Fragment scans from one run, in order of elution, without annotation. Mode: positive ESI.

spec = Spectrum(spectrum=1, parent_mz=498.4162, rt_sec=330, peaks=[(137.0989, 4), (165.0895, 62), (183.1021, 2), (193.0862, 19), (211.0975, 26), (445.4552, 3), (463.3818, 100), (481.4103, 9), (498.4168, 49)])

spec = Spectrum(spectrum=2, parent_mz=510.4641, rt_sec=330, peaks=[(59.0624, 12), (119.0203, 2), (184.0748, 10), (452.4149, 8), (469.3257, 8), (469.3472, 7), (469.3752, 15), (475.4519, 8), (475.4654, 10), (492.4693, 2), (493.4204, 1), (493.4796, 5), (510.4647, 100)])

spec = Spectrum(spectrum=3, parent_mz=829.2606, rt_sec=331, peaks=[(71.0610, 6), (184.0720, 30), (185.0758, 3), (646.4776, 5), (673.4152, 4), (711.5328, 9), (711.5669, 3), (769.4969, 2), (770.4857, 4), (799.5240, 3), (810.5872, 3), (810.6081, 9), (811.6089, 100), (829.2605, 37)])

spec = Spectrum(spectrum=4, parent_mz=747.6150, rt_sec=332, peaks=[(184.0723, 24), (469.3372, 3), (689.5579, 100)])

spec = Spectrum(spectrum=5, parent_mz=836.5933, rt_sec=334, peaks=[(165.0904, 6), (184.0718, 15), (429.3730, 9), (651.5294, 4), (776.5062, 5), (778.5383, 100), (818.5778, 4), (818.6075, 11), (836.6040, 93)])

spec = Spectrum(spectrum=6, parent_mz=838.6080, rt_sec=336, peaks=[(184.0726, 10), (780.5561, 100), (820.6213, 8), (838.6101, 42)])

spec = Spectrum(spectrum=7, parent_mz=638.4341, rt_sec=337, peaks=[(88.1120, 19), (223.0557, 3), (335.1819, 3), (453.1248, 4), (509.1829, 13), (565.2502, 13), (621.3117, 84), (638.4333, 100)])

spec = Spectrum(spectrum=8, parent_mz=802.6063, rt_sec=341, peaks=[(203.1428, 3), (219.1740, 100), (220.1775, 58), (619.4689, 5), (729.4681, 6), (743.4645, 5), (785.5317, 36), (799.9940, 2)])

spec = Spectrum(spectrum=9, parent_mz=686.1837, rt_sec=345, peaks=[(149.0235, 2), (207.0331, 2), (223.0635, 5), (266.9996, 7), (279.1577, 2), (281.0519, 11), (297.0835, 5), (341.0206, 5), (355.0712, 57), (371.1004, 55), (373.0727, 1), (391.2858, 4), (429.0911, 11), (445.1228, 6), (686.1810, 100)])

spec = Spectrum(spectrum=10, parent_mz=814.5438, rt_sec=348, peaks=[(184.0728, 10), (756.5554, 100)])

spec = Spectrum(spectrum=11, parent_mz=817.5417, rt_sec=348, peaks=[(184.0719, 8), (185.0754, 2), (186.0785, 2), (219.1741, 13), (235.1670, 2), (336.1950, 2), (364.1946, 3), (470.2317, 6), (519.2526, 2), (526.2796, 2), (526.3041, 3), (554.3618, 1), (576.2833, 2), (582.3445, 3), (632.3357, 3), (688.3936, 6), (688.4149, 2), (730.5392, 3), (744.4725, 5), (756.5623, 1), (758.5608, 8), (759.5677, 60), (772.5269, 3), (782.5730, 2), (799.6245, 1), (800.5028, 2), (817.5483, 100)])

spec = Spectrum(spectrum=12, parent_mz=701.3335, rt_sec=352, peaks=[(125.0013, 3), (184.0735, 100), (666.5168, 4)])

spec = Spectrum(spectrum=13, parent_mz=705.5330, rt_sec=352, peaks=[(125.0000, 4), (184.0732, 100), (185.0763, 56), (186.0778, 28), (687.5717, 11), (703.3307, 6)])

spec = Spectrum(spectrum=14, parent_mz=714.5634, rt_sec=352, peaks=[(184.0728, 30), (542.4893, 17), (573.4826, 57), (599.4908, 2), (666.4836, 28), (703.5737, 100)])

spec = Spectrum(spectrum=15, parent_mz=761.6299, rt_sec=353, peaks=[(184.0734, 25), (703.5750, 100), (761.6202, 23)])

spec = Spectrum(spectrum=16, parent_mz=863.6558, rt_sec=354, peaks=[(184.0745, 2), (264.2695, 13), (265.2727, 10), (502.4943, 4), (503.5002, 10), (518.8513, 2), (520.5084, 30), (521.5110, 69), (538.5265, 5), (539.5314, 11), (603.5363, 21), (683.5549, 5), (683.5970, 2), (780.5496, 19), (805.5652, 10), (806.5605, 4), (845.6190, 100)])

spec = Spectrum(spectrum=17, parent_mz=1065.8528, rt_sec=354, peaks=[(184.0719, 13), (666.4756, 4), (666.4873, 6), (703.5760, 100), (704.5884, 5), (725.5613, 59), (1065.8580, 45)])

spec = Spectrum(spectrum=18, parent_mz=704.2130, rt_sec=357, peaks=[(124.9996, 3), (184.0732, 100), (185.0764, 7), (355.0709, 4), (371.1019, 5), (445.1214, 2), (685.5665, 2), (704.2106, 10)])

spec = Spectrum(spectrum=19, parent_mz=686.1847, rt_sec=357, peaks=[(207.0329, 3), (223.0644, 10), (266.9985, 12), (281.0521, 19), (297.0793, 6), (341.0232, 3), (355.0699, 93), (371.1019, 80), (373.0825, 4), (429.0868, 10), (447.1015, 2), (669.1569, 3), (686.1815, 100)])

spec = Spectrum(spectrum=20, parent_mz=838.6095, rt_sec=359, peaks=[(184.0726, 12), (653.5513, 11), (697.5206, 3), (780.5562, 100)])

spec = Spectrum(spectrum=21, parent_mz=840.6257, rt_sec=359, peaks=[(184.0733, 10), (782.5704, 100), (840.6224, 18)])

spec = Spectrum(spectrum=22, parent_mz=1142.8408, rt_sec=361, peaks=[(568.5129, 3), (569.5143, 1), (621.4837, 1), (666.4883, 2), (692.4975, 6), (693.4921, 2), (719.4817, 1), (725.5572, 13), (726.5642, 3), (727.5630, 2), (728.5195, 1), (728.5468, 1), (745.4870, 1), (751.5735, 48), (752.5792, 22), (753.5914, 2), (766.5330, 1), (778.5396, 7), (779.5325, 1), (804.5536, 13), (805.5515, 3), (828.5711, 1), (1142.8405, 100)])

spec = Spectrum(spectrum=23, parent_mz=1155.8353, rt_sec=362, peaks=[(621.4853, 1), (666.4838, 3), (692.4697, 1), (692.5038, 3), (719.4726, 1), (725.5625, 18), (726.5669, 3), (728.5159, 1), (745.4872, 2), (751.5770, 30), (752.5737, 5), (752.6077, 1), (753.5585, 1), (753.5835, 1), (766.5524, 1), (778.5372, 10), (779.5503, 1), (802.5355, 1), (803.5544, 1), (804.5551, 21), (805.5507, 2), (805.5850, 1), (828.5598, 1), (829.5530, 1), (1155.8311, 100)])

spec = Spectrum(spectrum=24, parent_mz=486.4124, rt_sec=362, peaks=[(57.0722, 5), (71.0847, 6), (85.0999, 3), (88.1106, 3), (101.0590, 2), (127.1486, 5), (129.0565, 7), (171.1064, 5), (183.2045, 9), (197.2346, 7), (199.0979, 36), (216.0770, 3), (253.2904, 43), (353.3110, 49), (353.3424, 4), (409.3926, 9), (428.3781, 18), (445.4018, 2), (451.4145, 38), (451.4412, 9), (451.4647, 5), (469.3660, 6), (469.3939, 94), (469.4236, 60), (486.4183, 100)])

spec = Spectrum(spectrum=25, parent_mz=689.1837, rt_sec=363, peaks=[(207.0308, 2), (208.0369, 1), (209.0301, 1), (223.0642, 5), (224.0625, 3), (225.0609, 4), (226.0632, 1), (266.9979, 2), (268.0013, 2), (268.9995, 3), (270.0027, 2), (281.0511, 6), (282.0516, 6), (283.0506, 6), (284.0495, 5), (297.0837, 3), (298.0818, 4), (299.0838, 4), (300.0827, 2), (342.0168, 2), (343.0165, 2), (355.0706, 12), (356.0708, 20), (357.0663, 19), (358.0688, 18), (371.1012, 8), (372.1053, 13), (373.0990, 14), (374.0995, 13), (429.0950, 2), (430.0893, 3), (431.0921, 5), (432.0891, 5), (450.0934, 1), (672.1558, 4), (689.1803, 100)])

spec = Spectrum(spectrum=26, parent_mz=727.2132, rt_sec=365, peaks=[(59.0629, 3), (146.9800, 3), (449.3677, 3), (543.5034, 4), (544.5042, 46), (586.4828, 4), (667.4843, 3), (668.4980, 100), (669.4807, 4), (725.5173, 2), (727.2097, 42)])

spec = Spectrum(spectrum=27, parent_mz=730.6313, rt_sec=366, peaks=[(124.9998, 2), (184.0731, 100), (185.0762, 22), (712.5789, 7), (728.2642, 3)])

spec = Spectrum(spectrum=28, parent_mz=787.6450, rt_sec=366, peaks=[(184.0732, 30), (185.0757, 3), (727.5721, 6), (729.5894, 100)])

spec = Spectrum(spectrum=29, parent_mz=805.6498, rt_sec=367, peaks=[(146.9806, 6), (184.0734, 100), (600.5090, 11), (621.4845, 10), (622.4897, 58), (745.4731, 9), (746.4799, 76), (782.5722, 23)])

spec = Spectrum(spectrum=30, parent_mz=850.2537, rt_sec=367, peaks=[(147.0652, 2), (207.0323, 3), (221.0845, 4), (223.0637, 9), (266.9992, 10), (281.0518, 24), (297.0832, 10), (341.0192, 24), (355.0708, 81), (371.1022, 75), (389.1113, 3), (415.0376, 5), (429.0899, 40), (445.1212, 50), (463.1295, 3), (503.1084, 16), (519.1405, 11), (577.1263, 9), (593.1606, 3), (799.1864, 3), (815.2165, 41), (847.5397, 2), (850.2519, 100)])

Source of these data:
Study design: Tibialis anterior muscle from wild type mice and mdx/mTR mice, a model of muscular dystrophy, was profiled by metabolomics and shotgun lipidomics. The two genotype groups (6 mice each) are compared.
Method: positive mode
Run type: pooled QC
Data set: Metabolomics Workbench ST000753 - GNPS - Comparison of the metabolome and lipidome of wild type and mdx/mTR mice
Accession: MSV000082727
